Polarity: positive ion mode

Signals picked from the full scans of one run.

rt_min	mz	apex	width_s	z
1.50	382.840	4.4e1	16	-
1.51	294.959	6.6e1	10	-
1.51	281.052	6.0e1	8	-
1.51	380.842	4.9e1	14	-
1.51	100.508	5.4e1	14	-
1.54	177.053	3.9e1	43	-
1.55	261.056	6.1e1	7	-
1.55	492.975	5.0e1	2	-
1.55	291.967	4.3e1	6	-
1.55	387.980	3.4e1	3	-
1.56	277.030	1.1e2	4	-
1.56	687.991	3.8e1	7	-
1.56	223.062	3.6e1	11	-
1.56	734.043	3.6e1	4	-
1.56	263.014	3.6e1	8	-
1.56	145.049	3.5e1	7	-
1.56	358.096	1.4e2	6	-
1.56	497.964	8.9e1	7	-
1.56	245.002	4.7e1	5	-
1.56	732.048	4.5e1	5	-
1.57	178.035	1.1e2	8	-
1.57	497.970	9.5e1	6	-
1.57	476.001	9.2e1	6	-
1.57	146.063	8.5e1	6	-
1.57	413.003	5.6e1	8	-
1.57	292.989	5.4e1	6	-
1.57	147.935	5.1e1	3	-
1.57	253.964	5.1e1	8	-
1.58	414.015	1.0e2	6	-
1.58	258.985	5.9e1	10	-
1.58	412.013	5.2e1	7	-
1.58	416.010	4.9e1	6	-
1.58	460.022	4.3e1	6	-
1.58	447.841	4.1e1	4	-
1.58	449.854	3.8e1	6	-
1.58	322.970	3.5e1	11	-
1.59	456.838	4.4e1	6	-
1.59	451.846	4.1e1	8	-
1.59	455.841	3.9e1	12	-
1.61	252.971	9.0e1	7	-
